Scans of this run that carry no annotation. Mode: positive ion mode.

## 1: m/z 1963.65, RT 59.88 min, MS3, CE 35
1819.112:7 1858.778:6 1880.304:7 1882.318:13 1886.480:7 1889.640:5 1921.337:11 1923.531:8 1927.206:5 1931.754:8 1936.344:53 1938.495:10 1946.814:12 1952.663:100

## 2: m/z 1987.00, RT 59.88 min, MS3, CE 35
1693.192:19 1774.119:55 1804.578:13 1833.640:11 1886.601:16 1910.768:40 1912.520:10 1917.231:26 1945.097:26 1946.090:30 1964.490:35 1969.577:23 1978.734:100 1982.654:79

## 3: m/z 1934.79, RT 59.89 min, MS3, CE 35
1768.768:48 1800.840:51 1811.409:19 1870.153:13 1893.138:45 1898.264:12 1905.811:15 1907.503:18 1912.534:100 1914.847:42 1918.957:16 1919.645:69 1927.523:68 1929.815:66

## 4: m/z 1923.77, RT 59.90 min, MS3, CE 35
1768.338:21 1798.658:4 1812.634:11 1832.314:5 1864.377:8 1866.048:4 1874.496:6 1877.722:18 1887.002:100 1895.672:6 1901.205:4 1910.481:28 1915.647:19 1916.551:10

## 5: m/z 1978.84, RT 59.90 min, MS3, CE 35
1839.212:6 1841.764:17 1880.178:5 1900.752:6 1934.692:73 1939.434:6 1942.499:8 1944.252:53 1947.098:29 1947.842:5 1953.143:23 1967.522:100 1969.608:14 1974.643:12

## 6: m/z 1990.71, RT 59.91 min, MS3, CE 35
1809.478:35 1899.756:42 1926.375:52 1930.398:21 1932.603:30 1934.563:15 1945.287:35 1950.211:17 1957.778:23 1968.543:14 1977.081:21 1985.105:9 1987.167:41 1988.711:100

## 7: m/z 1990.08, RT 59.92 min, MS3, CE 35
1824.678:12 1846.687:14 1888.754:44 1894.145:100 1930.293:20 1937.972:21 1946.364:41 1959.018:29 1962.288:38 1972.095:23 1974.099:28 1977.072:16 1978.249:25 1984.700:12

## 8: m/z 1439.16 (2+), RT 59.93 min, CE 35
1800.395:16 1861.503:21 1872.394:15 1879.433:18 1883.106:13 1894.755:28 1943.768:26 1945.332:53 1955.089:13 1964.515:22 1967.678:40 1968.915:15 1995.459:22 1998.364:100

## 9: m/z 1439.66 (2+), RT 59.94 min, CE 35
1793.858:35 1908.346:37 1919.701:22 1921.626:49 1938.448:20 1953.335:100 1970.862:40 1971.679:26 1983.125:56 1986.549:62 1991.727:37 1992.738:19 1996.582:51 1999.213:84

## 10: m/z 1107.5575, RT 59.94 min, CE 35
674.636:58 991.659:19 1005.571:28 1046.432:100

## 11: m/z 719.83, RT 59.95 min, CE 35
215.041:35 479.458:36 501.293:34 570.225:42 601.080:77 606.524:100 621.454:47 628.238:33 665.628:59 684.042:52 686.630:32 701.683:94 703.319:42 710.481:92

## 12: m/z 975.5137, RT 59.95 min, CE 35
356.234:23 357.431:52 641.305:17 642.518:50 715.380:25 800.228:17 801.107:27 828.511:46 845.571:33 846.616:100 875.997:32 959.475:19 960.094:38 963.180:24

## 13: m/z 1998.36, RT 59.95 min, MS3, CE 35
1792.959:8 1794.096:6 1914.634:5 1933.555:10 1945.084:16 1949.647:30 1966.346:12 1966.981:20 1969.380:4 1974.936:7 1980.692:7 1985.598:22 1990.927:100 1992.927:31

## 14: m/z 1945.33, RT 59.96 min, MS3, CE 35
1648.912:49 1841.691:54 1859.607:22 1870.526:47 1873.875:24 1886.729:43 1894.148:28 1895.675:23 1911.313:23 1919.416:100 1921.716:66 1931.718:87 1934.659:13 1943.406:60

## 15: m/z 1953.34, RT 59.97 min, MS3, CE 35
1773.745:3 1794.872:2 1823.426:15 1835.609:21 1889.202:23 1908.320:16 1913.338:10 1921.317:6 1929.981:3 1932.798:3 1936.387:6 1937.302:100 1943.039:4 1945.552:31

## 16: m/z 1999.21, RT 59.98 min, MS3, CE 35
1811.116:6 1943.422:100 1948.620:13 1949.951:8 1958.912:9 1965.433:13 1969.449:8 1970.210:6 1972.159:67 1982.097:13 1983.291:7 1984.677:85 1989.271:49 1995.763:9

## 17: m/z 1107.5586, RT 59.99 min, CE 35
578.493:44 733.472:44 774.209:100 817.629:67 841.651:45 889.523:36 918.409:28 920.605:29 975.583:62 1003.166:67 1066.680:43 1071.616:62 1085.989:66 1088.046:70

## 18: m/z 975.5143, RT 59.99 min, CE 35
356.314:49 613.298:18 614.318:19 641.667:23 799.767:17 800.597:100 828.616:74 845.622:56 846.440:53 901.324:22 918.639:23 931.571:56 959.635:28 966.921:24

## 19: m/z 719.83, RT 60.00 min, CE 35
273.803:38 390.731:41 460.069:44 588.545:68 590.711:37 605.178:42 654.592:62 662.608:45 663.251:57 684.365:100 691.391:40 701.576:73 706.506:81 708.617:58

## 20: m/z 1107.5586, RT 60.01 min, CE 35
846.332:36 890.730:74 1061.018:61 1078.141:100

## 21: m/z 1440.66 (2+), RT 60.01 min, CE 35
1889.744:5 1907.188:13 1925.526:27 1946.603:15 1948.450:30 1952.222:18 1955.912:23 1959.651:6 1972.987:5 1974.469:11 1979.184:5 1982.358:6 1983.240:5 1988.510:100

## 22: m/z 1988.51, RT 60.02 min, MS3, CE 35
1801.051:14 1830.742:100 1875.517:24 1882.037:20 1916.873:52 1918.385:16 1934.897:12 1949.692:12 1955.365:16 1958.834:39 1967.127:25 1971.896:15 1973.442:21 1977.820:28

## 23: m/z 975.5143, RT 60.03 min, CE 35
455.177:21 501.141:31 550.233:13 582.636:16 615.425:28 799.575:100 827.285:66 845.514:41 859.731:16 894.547:15 919.990:13 921.329:18 957.309:36 958.621:86

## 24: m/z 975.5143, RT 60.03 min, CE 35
356.271:22 485.592:40 614.748:51 616.713:28 661.610:23 715.584:27 732.561:30 800.498:100 827.889:25 828.568:31 846.480:81 931.673:42 959.377:49 960.128:23

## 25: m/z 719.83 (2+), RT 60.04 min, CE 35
359.683:40 425.455:51 460.367:60 513.379:39 588.374:49 596.399:57 630.940:47 640.690:49 659.026:36 672.818:92 683.530:49 698.107:59 701.593:100 702.670:48

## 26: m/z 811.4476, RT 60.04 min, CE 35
370.226:68 566.075:70 606.393:36 652.649:65 669.292:16 679.478:73 697.787:33 754.592:50 792.540:31 793.576:100

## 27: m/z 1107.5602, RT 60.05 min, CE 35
633.609:24 810.123:34 823.623:38 906.241:22 907.107:33 951.454:57 956.521:100 959.279:46 976.689:46 995.692:30 1002.976:37 1043.770:33 1090.633:30 1099.418:22

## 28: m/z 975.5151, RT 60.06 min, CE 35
381.416:25 421.428:27 439.248:75 457.264:58 615.425:92 633.200:21 799.565:100 813.397:34 827.557:22 845.446:44 904.154:25 915.342:35 930.547:25 958.586:52

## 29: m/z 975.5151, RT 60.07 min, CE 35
356.346:49 457.787:40 615.658:31 616.421:44 634.126:24 641.331:58 748.583:34 799.573:77 827.540:100 845.464:86 846.445:37 889.216:30 957.842:30 958.606:93

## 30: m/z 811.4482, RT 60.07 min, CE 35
419.366:19 437.389:87 450.205:4 455.335:79 472.305:6 595.320:62 613.362:100 630.976:30 638.479:4 649.128:4 679.713:17 693.317:10 698.298:4 793.342:10

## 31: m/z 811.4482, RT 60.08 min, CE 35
257.081:19 421.491:23 438.438:34 439.534:80 457.340:32 579.329:25 597.309:38 614.608:100 615.519:66 738.791:23 741.561:22 769.002:28 778.626:38 796.105:49

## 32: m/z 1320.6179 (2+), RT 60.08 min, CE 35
1779.816:17 1791.955:16 1838.135:15 1843.519:16 1871.596:100 1916.902:13 1933.544:44 1946.537:63 1959.771:68 1983.378:25 1990.061:22 1991.301:18 1994.035:13 1998.253:84

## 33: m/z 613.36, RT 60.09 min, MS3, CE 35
261.378:4 288.937:6 309.294:12 315.254:7 323.431:7 351.326:12 379.063:10 419.374:6 431.134:29 437.308:20 455.783:20 567.462:12 577.459:29 595.414:100

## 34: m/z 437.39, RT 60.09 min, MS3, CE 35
175.204:17 205.059:14 215.097:11 217.132:13 247.060:27 299.169:12 315.520:11 337.711:12 355.034:13 363.500:27 377.820:29 379.472:16 394.325:15 419.413:100

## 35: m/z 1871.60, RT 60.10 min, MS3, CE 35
1075.863:3 1181.598:3 1563.725:4 1741.221:2 1747.522:29 1749.997:2 1752.397:3 1780.786:3 1813.073:4 1846.551:2 1851.255:3 1855.055:39 1859.807:100 1864.379:2

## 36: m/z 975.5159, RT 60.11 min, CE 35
356.194:92 455.532:74 536.478:79 641.351:57 698.394:57 729.010:80 809.423:85 827.690:78 845.768:75 861.728:100 901.933:100 930.348:72 958.158:94 959.231:56

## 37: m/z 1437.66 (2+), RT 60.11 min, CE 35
1787.227:3 1880.575:4 1907.815:7 1933.201:9 1937.407:19 1951.045:5 1961.955:4 1962.856:5 1966.365:5 1967.449:9 1968.695:4 1969.620:9 1977.338:12 1996.089:100

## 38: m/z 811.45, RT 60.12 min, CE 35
419.370:29 437.320:68 453.002:10 455.232:78 566.354:8 577.660:9 595.124:55 613.234:100 631.042:43 679.340:13 739.057:8 792.678:10 793.649:8 801.447:8

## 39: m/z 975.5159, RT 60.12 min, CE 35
291.162:16 356.273:36 455.364:15 613.504:59 641.364:38 732.546:14 799.744:81 822.443:20 827.547:28 845.512:100 930.392:25 933.728:20 952.228:18 958.403:52

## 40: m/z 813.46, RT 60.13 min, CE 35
380.431:17 439.348:51 455.451:18 456.817:55 457.504:41 595.233:25 596.263:49 597.366:18 614.184:100 615.518:86 633.234:46 677.734:31 695.805:37 777.592:24

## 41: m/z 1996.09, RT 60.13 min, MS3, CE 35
1803.885:27 1912.014:16 1913.549:41 1924.973:12 1925.784:42 1931.199:29 1935.915:43 1943.886:100 1946.231:40 1968.126:25 1976.214:35 1976.943:42 1978.302:13 1989.755:87

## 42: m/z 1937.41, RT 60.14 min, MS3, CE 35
1767.701:7 1790.929:12 1818.025:13 1829.407:6 1831.525:14 1836.948:10 1859.703:4 1861.495:7 1872.459:17 1884.205:4 1911.096:6 1917.974:13 1927.070:4 1927.993:100

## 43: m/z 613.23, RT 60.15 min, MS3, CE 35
185.104:4 241.452:5 258.736:3 261.315:3 271.113:7 281.323:8 289.309:20 377.293:5 397.745:4 419.430:30 538.919:8 567.517:8 577.601:6 595.492:100

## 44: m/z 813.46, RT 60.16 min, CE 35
421.343:21 438.259:33 439.384:94 456.234:15 457.344:88 596.062:14 597.383:59 614.886:39 615.501:100 633.293:15 651.232:14 695.547:17 746.448:13 795.118:18

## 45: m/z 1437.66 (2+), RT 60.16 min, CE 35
1891.515:19 1913.860:7 1933.579:11 1941.715:7 1952.280:6 1969.007:13 1970.869:100 1977.504:17 1984.869:30 1987.749:32 1989.751:53 1993.344:23 1996.091:28 1998.398:27

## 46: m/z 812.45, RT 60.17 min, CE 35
419.307:14 437.278:100 438.328:14 455.262:68 456.360:20 472.675:6 577.392:5 595.321:63 596.371:13 613.283:93 614.399:19 631.001:18 631.601:7 649.199:5

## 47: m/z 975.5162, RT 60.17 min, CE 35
356.778:19 441.702:21 641.261:27 789.768:25 798.705:31 799.650:56 827.724:26 828.536:34 845.484:100 861.333:20 881.776:23 908.572:32 954.496:21 956.354:31

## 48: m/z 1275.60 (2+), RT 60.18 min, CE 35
1638.263:7 1874.051:15 1884.578:15 1910.500:18 1938.292:8 1945.363:62 1955.792:100 1963.363:24 1973.413:17 1976.430:19 1984.620:8 1985.643:51 1992.698:57 1996.625:17

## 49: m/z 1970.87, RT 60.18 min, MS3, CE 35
1868.257:18 1869.795:13 1871.048:35 1898.479:62 1905.752:12 1909.163:20 1931.142:35 1933.665:19 1948.974:39 1952.254:13 1953.207:16 1953.927:75 1959.179:72 1963.396:100

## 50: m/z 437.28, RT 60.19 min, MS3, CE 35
201.148:76 257.387:97 269.404:73 310.449:100 419.325:52

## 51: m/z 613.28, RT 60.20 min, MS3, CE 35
213.257:56 243.310:22 595.494:100

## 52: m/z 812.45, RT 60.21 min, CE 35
437.518:85 438.432:52 455.444:100 591.321:29 595.997:74 611.518:23 613.356:70 614.502:76 631.347:26 639.718:47 680.425:41 695.747:47 726.085:22 755.518:23

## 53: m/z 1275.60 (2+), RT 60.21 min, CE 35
1860.148:23 1889.531:30 1899.199:37 1909.838:46 1937.639:100 1943.880:15 1951.620:33 1953.745:16 1958.951:31 1974.688:30 1980.467:63 1986.284:15 1996.593:76 1999.842:39

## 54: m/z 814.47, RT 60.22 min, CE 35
410.383:20 421.483:31 439.399:64 457.222:83 458.292:33 580.581:24 597.119:75 615.514:100 616.337:35 632.867:27 681.219:25 687.684:23 795.610:20 796.647:42

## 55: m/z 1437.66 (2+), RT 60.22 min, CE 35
1684.941:4 1810.777:4 1864.641:5 1901.922:4 1912.996:11 1939.620:63 1961.333:4 1965.120:12 1971.816:6 1985.321:4 1988.137:37 1991.867:59 1993.746:100 1997.655:6

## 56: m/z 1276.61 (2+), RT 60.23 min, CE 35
1813.171:5 1849.858:5 1891.482:6 1901.879:8 1935.447:34 1946.683:6 1949.184:10 1951.534:12 1952.446:100 1978.589:32 1981.191:7 1984.840:8 1988.520:14 1994.403:11

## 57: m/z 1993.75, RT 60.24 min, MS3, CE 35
1886.713:20 1888.424:32 1896.768:12 1913.467:13 1919.023:13 1942.726:45 1944.393:81 1948.135:17 1955.752:44 1960.119:100 1973.978:39 1980.072:18 1982.322:21 1983.675:23

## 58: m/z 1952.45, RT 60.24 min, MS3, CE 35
1819.328:7 1821.960:8 1858.926:4 1868.176:6 1883.757:39 1888.996:6 1893.042:13 1899.381:4 1905.088:5 1912.920:3 1923.547:5 1926.629:16 1946.926:100 1948.619:32

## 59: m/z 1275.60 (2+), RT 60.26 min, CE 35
1872.450:33 1903.895:29 1926.044:26 1929.610:25 1937.850:28 1945.276:51 1949.356:45 1963.515:28 1966.306:64 1967.841:23 1980.268:32 1982.794:100 1990.526:33 1995.155:70

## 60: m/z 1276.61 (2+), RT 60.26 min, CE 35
1888.513:6 1927.689:37 1931.213:96 1932.348:7 1951.118:7 1953.435:7 1960.572:35 1963.269:21 1966.540:7 1974.798:25 1977.217:17 1987.540:100 1988.394:16 1991.704:8

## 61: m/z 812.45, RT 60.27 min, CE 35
419.486:26 437.363:100 438.358:44 454.255:30 455.327:86 456.399:65 595.415:34 596.159:30 613.395:73 614.505:30 679.932:31 680.558:80 725.851:26 793.512:49

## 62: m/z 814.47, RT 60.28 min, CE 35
439.356:38 440.309:19 457.250:65 458.353:100 598.334:34 615.347:20 616.380:91 621.646:16 622.471:16 633.489:16 641.611:20 696.894:34 724.211:30 801.722:34

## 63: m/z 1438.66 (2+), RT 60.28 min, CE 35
1881.622:20 1893.755:24 1943.360:22 1944.994:12 1947.172:52 1960.040:15 1964.148:10 1967.410:10 1970.526:100 1972.014:18 1975.433:42 1985.273:10 1997.105:76 1999.942:13

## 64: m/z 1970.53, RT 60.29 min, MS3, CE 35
662.120:3 1782.871:2 1849.328:12 1878.225:2 1878.854:22 1883.438:36 1902.696:3 1906.672:7 1925.605:59 1932.789:10 1934.867:7 1957.426:100 1965.009:11 1966.159:6

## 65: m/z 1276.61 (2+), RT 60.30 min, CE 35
1905.134:70 1920.430:15 1933.551:8 1935.904:10 1946.604:100 1951.617:32 1955.755:10 1956.719:7 1963.395:12 1966.605:7 1976.789:10 1979.078:9 1981.152:18 1983.440:53

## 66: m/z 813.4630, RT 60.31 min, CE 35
441.481:31 457.346:90 569.555:30 615.298:32 629.976:30 649.416:54 655.336:55 676.691:36 701.498:40 733.214:47 741.553:49 751.670:31 771.396:35 797.028:100

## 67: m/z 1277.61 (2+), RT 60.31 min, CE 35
1414.948:11 1725.625:48 1903.120:10 1909.309:17 1916.290:84 1923.954:12 1925.404:39 1943.653:15 1945.182:12 1950.224:100 1958.036:32 1961.432:25 1982.378:17 1994.590:14

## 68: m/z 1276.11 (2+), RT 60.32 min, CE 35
1809.547:16 1861.974:8 1893.142:9 1936.344:31 1939.287:10 1961.599:16 1967.479:22 1972.973:30 1974.369:13 1981.392:24 1983.787:12 1986.479:100 1990.263:14 1991.169:43

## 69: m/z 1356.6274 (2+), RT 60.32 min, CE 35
1903.364:37 1918.785:27 1930.776:25 1932.367:31 1937.469:33 1940.592:54 1948.033:22 1953.724:100 1972.721:10 1974.676:11 1975.305:11 1976.002:37 1991.911:22 1995.087:28

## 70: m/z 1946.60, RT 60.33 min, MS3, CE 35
1332.531:4 1727.583:5 1818.717:6 1855.220:5 1871.900:5 1898.188:18 1908.238:3 1916.448:100 1918.921:25 1921.728:55 1922.865:6 1923.731:11 1934.102:18 1943.694:47

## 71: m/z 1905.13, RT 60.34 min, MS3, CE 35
1775.691:1 1873.341:2 1888.435:1 1893.513:100 1895.092:2

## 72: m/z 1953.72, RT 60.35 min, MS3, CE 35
1624.139:3 1742.513:12 1761.608:4 1772.792:10 1871.649:21 1878.956:6 1887.209:11 1889.491:4 1925.606:40 1927.709:100 1940.615:3 1942.526:4 1943.451:13 1944.787:4

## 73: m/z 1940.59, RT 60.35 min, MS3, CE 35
1823.978:26 1858.531:34 1881.635:9 1883.218:15 1884.157:100 1890.943:34 1899.733:7 1912.627:15 1917.170:10 1919.765:16 1930.206:8 1931.496:29 1932.476:8 1935.297:91

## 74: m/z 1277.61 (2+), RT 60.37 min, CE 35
1826.903:7 1854.463:8 1869.211:14 1912.077:12 1937.438:12 1951.919:82 1953.528:9 1962.081:7 1963.051:100 1974.358:13 1978.636:42 1980.481:6 1982.739:13 1986.493:15

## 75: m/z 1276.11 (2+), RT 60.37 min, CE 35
1890.934:4 1914.829:39 1924.344:62 1928.561:5 1948.123:11 1961.545:100 1967.421:19 1970.023:16 1980.624:4 1987.121:57 1990.495:14 1992.251:5 1993.530:17 1994.609:82

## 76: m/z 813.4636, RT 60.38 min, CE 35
423.218:54 440.168:34 458.220:43 521.899:24 598.584:47 616.248:100 671.652:27 683.679:31 702.012:37 729.963:51 752.891:92 772.529:77 775.228:29 781.729:30

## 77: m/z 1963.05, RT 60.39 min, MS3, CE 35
1785.951:20 1846.051:100 1870.733:63 1905.177:37 1908.175:21 1912.561:13 1915.424:33 1928.129:32 1928.983:28 1931.950:30 1938.080:22 1939.758:19 1942.712:8 1947.581:40

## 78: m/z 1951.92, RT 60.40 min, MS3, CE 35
1788.127:6 1808.855:11 1893.047:29 1901.664:36 1904.436:34 1906.155:11 1916.613:10 1919.816:83 1922.431:12 1932.017:18 1933.812:16 1937.501:100 1944.296:29 1949.530:22

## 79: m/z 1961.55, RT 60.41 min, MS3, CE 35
1727.693:29 1730.522:9 1853.489:13 1870.046:19 1878.075:7 1913.516:7 1919.418:100 1925.602:30 1926.441:18 1941.449:88 1947.595:29 1951.568:23 1953.233:9 1955.642:8

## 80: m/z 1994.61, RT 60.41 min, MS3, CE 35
1843.000:70 1850.560:8 1909.880:50 1913.151:41 1920.953:8 1929.558:100 1934.616:11 1942.963:5 1954.753:4 1956.916:5 1960.531:5 1963.700:7 1969.781:9 1989.389:10

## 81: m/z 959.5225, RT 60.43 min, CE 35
484.940:36 530.405:42 600.377:39 631.498:37 633.845:45 663.420:28 778.067:39 797.679:27 812.643:28 828.301:36 844.546:42 899.418:100 900.576:50 950.279:52

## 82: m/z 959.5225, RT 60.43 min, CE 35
489.456:12 587.606:14 602.215:27 715.524:45 716.570:9 794.480:9 828.580:100 829.602:81 901.156:10 904.028:9 907.496:10 923.010:16 938.964:11 941.457:23

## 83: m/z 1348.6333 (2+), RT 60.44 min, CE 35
1852.048:6 1872.203:7 1910.017:13 1914.416:9 1916.361:26 1942.293:9 1949.695:45 1960.772:11 1969.094:9 1976.484:20 1989.597:85 1990.307:9 1994.667:100 1999.811:8

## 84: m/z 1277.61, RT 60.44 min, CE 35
507.349:54 974.046:79 983.416:86 996.654:52 1014.142:79 1019.707:49 1032.777:51 1106.271:100 1126.732:56 1127.631:49 1166.522:64 1213.417:74 1224.139:89 1233.018:57

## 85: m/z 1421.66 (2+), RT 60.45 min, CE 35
1833.500:3 1839.377:5 1921.072:2 1926.123:6 1935.080:4 1935.795:2 1943.940:20 1960.762:8 1974.341:3 1977.717:7 1987.281:100 1989.781:5 1993.201:4 1996.810:3

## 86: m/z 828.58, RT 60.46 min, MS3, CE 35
431.671:37 453.002:100 553.480:30 616.156:81 687.711:16 697.435:73 698.073:39 715.752:95 800.211:16

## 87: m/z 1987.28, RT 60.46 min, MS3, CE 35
1882.412:12 1890.077:21 1901.646:100 1904.768:7 1911.640:12 1953.851:28 1964.002:67 1965.362:24 1966.371:36 1967.198:37 1973.664:18 1980.815:17 1983.110:25 1985.375:18

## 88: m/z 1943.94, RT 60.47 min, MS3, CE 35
1774.557:19 1778.900:32 1803.978:20 1834.927:23 1870.747:100 1876.956:32 1915.694:81 1922.021:38 1922.870:31 1924.254:10 1927.828:26 1928.698:28 1936.128:85 1941.958:12

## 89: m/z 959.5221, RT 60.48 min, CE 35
345.236:3 439.303:5 537.294:4 602.362:9 674.688:7 715.404:31 741.192:4 778.715:4 781.012:5 828.367:100 866.374:4 876.683:7 880.172:3 941.587:26

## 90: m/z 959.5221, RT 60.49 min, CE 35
602.277:11 654.472:9 715.472:41 716.524:10 828.506:100 829.547:11 838.049:10 859.690:9 873.374:15 876.015:11 887.285:12 911.062:9 941.415:29 946.961:40

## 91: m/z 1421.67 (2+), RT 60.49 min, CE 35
1290.220:3 1897.836:4 1920.114:10 1922.498:5 1925.553:5 1941.266:3 1942.817:3 1963.803:3 1974.236:7 1983.580:18 1985.097:12 1988.243:100 1989.938:41 1993.484:3

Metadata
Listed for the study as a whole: food metagenome, blank sample
MS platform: LTQ-FT (Thermo Fisher Scientific)
Sample: organism: food metagenome; food: Natto
Project: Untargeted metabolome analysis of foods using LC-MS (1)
